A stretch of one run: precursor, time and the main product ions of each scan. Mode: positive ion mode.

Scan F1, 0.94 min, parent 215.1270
strong (>30%): 84.0609 86.0759 110.0529 112.0652 129.0845 132.0869 137.0573 175.1049 215.1273
medium (5-30%): 82.0448 84.0239 97.0583 104.0484 116.0529 125.0556 140.0644 156.0620 158.0795

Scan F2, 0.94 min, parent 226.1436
strong (>30%): 125.0542 209.1166
medium (5-30%): 84.0610 98.0413 110.0535 126.0585 153.0509 154.0590 181.1198 210.1195 226.1432
weak (<5%): 84.0242 112.0579 127.0692 129.0857 136.0962 156.0614 211.1316

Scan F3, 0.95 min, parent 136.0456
strong (>30%): 119.0182 136.0455
medium (5-30%): 91.0352 92.0055 94.0209 109.0321 110.0175 120.0201
weak (<5%): 82.0208

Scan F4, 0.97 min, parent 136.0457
strong (>30%): 110.0173 119.0181 136.0463
medium (5-30%): 82.0206 91.0351 92.0048 94.0217 120.0211
weak (<5%): 109.0330

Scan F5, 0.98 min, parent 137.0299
strong (>30%): 110.0174 119.0182 137.0297
medium (5-30%): 82.0208 91.0355 92.0047 94.0209
weak (<5%): 107.0299 109.0334 111.0205 120.0035 120.0213

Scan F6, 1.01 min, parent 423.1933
strong (>30%): 164.0923 212.1167 230.1275 339.1475 387.1702
medium (5-30%): 86.0766 148.0451 165.0957 168.0868 194.1066 196.1206 216.0752 226.0603 231.1313 261.1369 340.1513 369.1592 388.1748

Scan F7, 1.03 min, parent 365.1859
strong (>30%): 86.0771 110.0533 164.0923 212.1163 230.1285 281.1409
medium (5-30%): 84.0606 128.0896 156.0615 166.0462 194.1046 196.1207 216.0739 231.1299 235.1089 251.1406 311.1512 329.1645

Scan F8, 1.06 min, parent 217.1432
strong (>30%): 84.0610 110.0535 116.0529 129.0852
medium (5-30%): 81.0237 84.0245 86.0775 91.0360 93.0250 98.0413 103.0359 117.0559 118.0697 120.0632 128.0328 130.0698 153.0505 158.0822

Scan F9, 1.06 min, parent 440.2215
strong (>30%): 255.1361 440.2215
medium (5-30%): 112.0700 115.0685 129.0869 140.0670 158.0773 175.1060 212.1277 312.1577 423.1930
weak (<5%): 84.0606 110.0537 127.0716 155.0673 237.1249 256.1374 266.1030

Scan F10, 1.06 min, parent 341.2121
strong (>30%): 84.0606 86.0770 110.0538 129.0868 147.0967 244.1563
medium (5-30%): 84.0252 127.0686 136.0590 156.0634 157.1213 173.0790 187.0951 197.0866 226.1434 227.0978 245.1573 341.2094

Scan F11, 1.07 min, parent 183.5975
strong (>30%): 110.0536
medium (5-30%): 83.0405 86.0769 93.0257 111.0568 156.0633
weak (<5%): 84.0609 91.0349 116.0538 119.0323 123.0272 136.0600

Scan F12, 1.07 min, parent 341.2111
strong (>30%): 84.0607 86.0776 98.0415 110.0539 129.0861 136.0595 147.0985 227.1029 244.1559 341.2122
medium (5-30%): 126.0375 128.0547 130.0335 130.0701 155.0668 178.1199 226.1418 234.1170

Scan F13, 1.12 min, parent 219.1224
strong (>30%): 86.0769
medium (5-30%): 84.0264 84.0621 110.0529 116.0545 120.0633 129.0871 132.0895 173.1143
weak (<5%): 87.0813 91.0341 93.0272 110.0803 118.0668 126.0758 128.0909 147.0385 175.0730

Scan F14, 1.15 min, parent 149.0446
strong (>30%): 77.0183 79.0334 103.0362
medium (5-30%): 78.0214 91.0348 93.0537 95.0288 104.0402 121.0459
weak (<5%): 102.0331 105.0246 105.0443 107.0302 110.0200 120.0631 121.0155 131.0387 149.0428

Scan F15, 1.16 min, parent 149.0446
strong (>30%): 79.0337 103.0361
medium (5-30%): 77.0182 91.0353 95.0292 104.0384
weak (<5%): 93.0524 102.0288 105.0272 107.0319 121.0482

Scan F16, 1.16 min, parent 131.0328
strong (>30%): 77.0183 103.0362
medium (5-30%): 95.0307 102.0299 104.0385 105.0260
weak (<5%): 86.0774

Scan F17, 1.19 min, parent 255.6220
strong (>30%): 110.0540 195.1001
medium (5-30%): 84.0611 116.0527 120.0632 127.0727 129.0885 166.0451 167.1034 169.1203 178.0847 179.0794 196.1026 197.1151 212.1131 234.1113 235.1124 237.1213

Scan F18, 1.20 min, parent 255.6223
strong (>30%): 110.0540 195.0998
medium (5-30%): 84.0620 86.0787 98.0422 116.0548 120.0630 125.0555 126.0407 127.0726 129.0860 164.0939 166.0447 167.1034 197.1187 223.1432 234.1152 235.1093

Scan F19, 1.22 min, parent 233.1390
strong (>30%): 84.0612 86.0775 132.0872
medium (5-30%): 75.0446 84.0252 101.0526 103.0350 110.0527 126.0741 129.0873 136.0598 142.1086 187.1302
weak (<5%): 95.0405 113.0538 114.0485 126.1096 197.0945

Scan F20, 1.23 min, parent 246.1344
strong (>30%): 84.0613 86.0771 110.0056 113.0900 141.0865 166.0721
medium (5-30%): 85.0199 87.0360 98.0056 110.0545 120.0620 124.0226 129.0854 142.0880 155.1024 167.0785 187.0954 212.0797

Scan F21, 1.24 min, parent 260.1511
strong (>30%): 86.0767 143.1024
medium (5-30%): 75.0349 84.0604 110.0538 129.0872 136.0611
weak (<5%): 84.0242 85.0665 87.0814 90.0358 115.0707 120.0638 129.0480 130.0699 147.0960 158.0801 251.1439

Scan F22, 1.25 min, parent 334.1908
strong (>30%): 86.0773 187.1317
medium (5-30%): 84.0243 84.0606 101.0519 110.0551 120.0637 129.0861 130.0349 136.0621 142.1067 143.1024 148.0465 157.1172 166.0725 188.1344 203.0897 215.1291

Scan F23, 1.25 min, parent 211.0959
strong (>30%): 86.0415 98.0416 114.0373 211.0975
medium (5-30%): 84.0610 96.0263 110.0536 114.0749 119.0332 120.0644 125.0563 130.0803 138.0889 167.1075 175.1038
weak (<5%): 112.0689 137.0691 146.0681

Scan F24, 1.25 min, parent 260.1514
strong (>30%): 86.0771 143.1028
medium (5-30%): 84.0248 84.0615 102.0365 110.0531 129.0861 132.0853
weak (<5%): 75.0349 87.0795 91.0346 112.0675 120.0641 127.0676 136.0593 195.0981 197.1172 207.1076

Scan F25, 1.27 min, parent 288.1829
strong (>30%): 86.0769
medium (5-30%): 83.0418 84.0241 84.0601 87.0793 110.0518 112.0669 116.0523 129.0862 175.0989 183.1367 185.1520 225.1607
weak (<5%): 128.0544 136.0629 141.0882 181.0835 187.1313

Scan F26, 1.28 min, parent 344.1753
strong (>30%): 102.0366 116.0535 201.1114 227.0915
medium (5-30%): 84.0247 84.0606 86.0767 110.0540 129.0862 181.0836 202.1168 229.1042
weak (<5%): 127.0687 156.0872 183.0998 209.0794 228.0948 230.1074

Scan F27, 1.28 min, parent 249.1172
strong (>30%): 84.0609 86.0770 88.0201 110.0544 150.0426
medium (5-30%): 87.0801 110.0064 111.0101 113.0894 120.0657 129.0872 132.0862 133.0143 141.0889 142.0884 156.0871 166.0689 201.1115

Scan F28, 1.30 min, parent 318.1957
strong (>30%): 86.0769 173.1149
medium (5-30%): 84.0246 84.0606 110.0536 128.0928 129.0866 143.1030 170.0323 185.1516 201.1119 205.0730 215.1274 219.1228
weak (<5%): 87.0789 115.0686 136.0615 174.1126

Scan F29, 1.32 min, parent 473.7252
strong (>30%): 84.0611 86.0765 129.0852 143.1031 157.1186 299.1642 388.6672 389.1768
medium (5-30%): 86.0406 177.0717 183.1359 185.1185 186.1111 244.0829 245.0676 262.0934 414.1948 472.2221

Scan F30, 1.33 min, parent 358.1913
strong (>30%): 86.0772 129.0862 132.0856 143.1033 183.1357 189.0742
medium (5-30%): 84.0608 86.0411 110.0557 127.0688 130.0340 141.0863 147.0603 147.1014 169.0860 169.1171 189.1109 261.1329

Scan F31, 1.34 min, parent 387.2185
strong (>30%): 173.1148 187.0953
medium (5-30%): 84.0250 84.0608 86.0770 101.0521 102.0374 110.0526 128.0904 129.0883 132.0838 136.0605 148.0457 173.0779 174.1188 188.1012 197.1156 215.1282

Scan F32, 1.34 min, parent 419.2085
strong (>30%): 84.0244 84.0606 86.0765 102.0353 129.0854 136.0605 155.0689 187.0947 205.1053
medium (5-30%): 81.0139 86.0411 130.0338 130.0907 143.0657 148.0435 221.1188 247.1093 251.1281

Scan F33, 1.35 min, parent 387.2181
strong (>30%): 173.1139 187.0946
medium (5-30%): 84.0241 84.0605 86.0767 101.0515 128.0904 129.0853 130.0327 148.0461 183.1351 188.0981 197.1166 215.1280
weak (<5%): 110.0549 173.0771 197.0885 384.1888

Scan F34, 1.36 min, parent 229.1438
strong (>30%): 84.0249 84.0611 86.0769 110.0532 116.0541 182.0146 229.1447
medium (5-30%): 85.0186 112.0698 118.9238 129.0855 132.0876 138.0671 146.0829 166.0596 169.0821 181.0869 183.1355

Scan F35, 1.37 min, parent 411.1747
strong (>30%): 84.0619 86.0769 102.0367 110.0539 120.0633 129.0863 130.0701 136.0589 150.0745 155.0681 187.0935 212.0802 216.1108 227.0881 294.1408 327.1328 328.1326 409.2038

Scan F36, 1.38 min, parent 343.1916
strong (>30%): 86.0772 116.0538 187.0946 201.1119 227.0910 229.1077 244.1185
medium (5-30%): 84.0254 102.0375 110.0547 115.0704 127.0698 129.0865 155.0677 181.0855 185.1514 209.0823 244.1539

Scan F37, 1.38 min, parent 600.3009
strong (>30%): 84.0608 129.0856 171.0618 240.1222 262.0985 321.1838 339.1964 600.2979
medium (5-30%): 147.0602 187.0939 203.0546 209.0850 222.1118 245.0688 301.1406 322.1910 508.1571 583.2725

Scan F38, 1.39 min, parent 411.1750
strong (>30%): 84.0248 84.0608 110.0533 127.0691 136.0599 150.0788 216.1107 244.1220 327.1304 357.1374 375.1571 409.2040
medium (5-30%): 120.0620 129.0929 155.0638 165.0397 175.1055 198.1027

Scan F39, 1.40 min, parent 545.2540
strong (>30%): 86.0394 129.0858 143.0670 171.0622 187.0581 219.0901 300.1095 389.1606
medium (5-30%): 143.1020 173.1187 201.0727 209.0799 227.0958 258.1009 272.1183 276.1066 374.1474 543.2881

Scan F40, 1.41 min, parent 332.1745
strong (>30%): 86.0771 201.0746
medium (5-30%): 84.0248 84.0607 87.0776 90.0361 102.0364 110.0540 120.0635 122.0432 127.0688 129.0867 155.0670 197.1161 215.1263 231.1145
weak (<5%): 101.0523 180.0537

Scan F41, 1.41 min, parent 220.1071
strong (>30%): 120.0642
medium (5-30%): 85.0643 86.0761 98.0064 103.0366 110.0542 113.0433 115.0679 119.0314 130.0497 131.0524 132.0288 132.0844 142.0716 156.0594 158.0486 175.0733 209.0848

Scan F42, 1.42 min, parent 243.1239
strong (>30%): 84.0253 84.0612 85.0204 86.0766 113.0897 141.0872 152.1278 197.1524 225.1497
medium (5-30%): 110.0519 112.0592 113.0178 114.0243 129.0860 142.0902 169.0847 170.0909 226.1524

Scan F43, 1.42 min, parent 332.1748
strong (>30%): 86.0767 201.0760
medium (5-30%): 84.0260 84.0616 87.0810 90.0361 102.0362 110.0543 122.0427 129.0851 155.0656 197.1172 215.1267 231.1110
weak (<5%): 127.0694 187.1288 200.0906 202.0751

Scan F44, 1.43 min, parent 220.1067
strong (>30%): 120.0640
medium (5-30%): 84.0604 86.0774 91.0376 95.0389 103.0362 110.0530 111.0526 124.0581 130.0480 132.0280 136.0630 157.9951 158.0462 175.0723 176.0567 202.0871
weak (<5%): 83.0405

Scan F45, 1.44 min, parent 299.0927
strong (>30%): 84.0612 86.0768 110.0533 126.0753 129.0849 155.1045 172.0843 173.1147 201.1126
medium (5-30%): 97.0095 120.0624 122.0429 132.0839 166.0478 175.1060 178.0815 183.1369 209.1103

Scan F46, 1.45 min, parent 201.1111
strong (>30%): 86.0765
medium (5-30%): 78.9788 80.0293 84.0263 84.0620 97.0176 114.0707 116.0557 119.0202 121.0625 123.0433 128.0920 128.9342 141.0864 153.0880 172.0786 175.1002 176.9633

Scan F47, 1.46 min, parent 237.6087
strong (>30%): 120.0637
medium (5-30%): 77.0171 84.0585 86.0404 86.0787 91.0348 103.0363 110.0534 115.0702 116.0558 129.0862 130.0327 130.0682 136.0581 147.0999 158.0778 162.0801 175.1041

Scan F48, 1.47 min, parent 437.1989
strong (>30%): 136.0593 203.0902
medium (5-30%): 86.0757 116.0528 204.0929 207.1039 229.1221 280.1081 357.1393
weak (<5%): 84.0615 107.0280 110.0520 112.0701 129.0874 130.0705 137.0645 158.0790 208.1062

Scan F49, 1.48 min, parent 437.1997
strong (>30%): 136.0601 203.0906
medium (5-30%): 137.0630 204.0912 207.1018 280.1133
weak (<5%): 110.0525 116.0574 120.0627 157.0930 187.0950 195.0718 208.1069 209.0806 216.0868 229.1245 357.1374 405.1586

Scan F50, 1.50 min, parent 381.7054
strong (>30%): 129.0863 136.0596
medium (5-30%): 84.0233 84.0602 86.0760 91.0353 101.0533 110.0548 119.0310 129.0485 147.0304 156.0621 181.0851 215.1270 239.1399 240.1243 241.1283 297.1349

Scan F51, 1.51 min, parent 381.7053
strong (>30%): 129.0863 136.0597 215.1272
medium (5-30%): 84.0257 84.0616 86.0762 91.0352 110.0530 119.0335 146.0775 147.0295 156.0631 181.0842 239.1385 240.1255 297.1353 343.2250 367.2057

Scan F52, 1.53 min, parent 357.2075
strong (>30%): 84.0610 86.0769 129.0858 130.0331 147.0618 185.1502 244.1193
medium (5-30%): 84.0264 110.0537 112.0681 127.0722 136.0600 141.0863 148.0457 183.1376 187.0947 247.1207 357.2070

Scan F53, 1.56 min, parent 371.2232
strong (>30%): 84.0609 86.0775 129.0478 129.0865 130.0695 147.0983 197.1154 371.2255
medium (5-30%): 84.0254 110.0533 112.0697 127.0724 130.1301 171.0623 177.0903 198.1204 254.1245 258.1426

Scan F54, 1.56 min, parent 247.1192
strong (>30%): 86.0773
medium (5-30%): 84.0613 88.0199 100.0243 104.0355 116.0531 117.0538 120.0640 129.0857 130.0488 132.0864 143.1049 150.0496 155.1027 199.0929 201.1118
weak (<5%): 141.0886 143.0674

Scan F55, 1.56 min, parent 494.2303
strong (>30%): 86.0780 129.0853 136.0599 207.0997 212.1153 230.1283 248.1412 260.1105 293.1414 297.1011
medium (5-30%): 110.0510 185.0778 194.1052 201.0712 294.1453 323.1594 324.1668 409.2078

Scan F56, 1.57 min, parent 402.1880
strong (>30%): 84.0252 84.0605 102.0357 116.0556 129.0861 130.0362 148.0461 169.1205 173.0806 185.0777 195.1372 197.1143 215.1255 221.1154 269.1417
medium (5-30%): 201.1139 241.1194 320.1878

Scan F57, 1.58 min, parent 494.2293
strong (>30%): 129.0840 136.0598 157.0826 180.0523 198.0627 207.0980 230.1263 255.1220 260.1132 293.1381 297.1007 305.1359 410.1905 411.1884 440.1965
medium (5-30%): 185.0853 321.1377 323.1497

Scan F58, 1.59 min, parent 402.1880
strong (>30%): 84.0245 84.0615 129.0857 130.0342 148.0455 173.0785 197.1176 217.0713 221.1151 235.0819 258.1361 269.1445 332.1362 373.1671
medium (5-30%): 102.0381 169.1196 320.1896 355.1547

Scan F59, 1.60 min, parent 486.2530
strong (>30%): 86.0774 245.1025
medium (5-30%): 101.0528 102.0373 110.0542 120.0622 129.0502 129.0850 131.0998 141.0496 171.0628 187.0944 197.1157 208.0813 209.0818 242.1373 253.1442 451.1839

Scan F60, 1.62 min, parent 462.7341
strong (>30%): 129.0862 136.0599 215.1259
medium (5-30%): 84.0602 86.0765 116.0546 119.0630 127.0734 146.0572 155.0657 156.0592 173.1136 214.0757 239.1335 282.1399 318.1507 417.1773 418.2014

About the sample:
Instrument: maXis
Preparation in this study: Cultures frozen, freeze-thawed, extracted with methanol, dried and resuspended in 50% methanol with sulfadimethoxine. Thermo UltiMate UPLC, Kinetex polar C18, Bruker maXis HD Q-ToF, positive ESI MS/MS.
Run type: medium control
Method: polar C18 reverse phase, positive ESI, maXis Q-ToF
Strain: Prevotella buccae D17
Time: 72 h anaerobic incubation
Extract: methanol
Medium: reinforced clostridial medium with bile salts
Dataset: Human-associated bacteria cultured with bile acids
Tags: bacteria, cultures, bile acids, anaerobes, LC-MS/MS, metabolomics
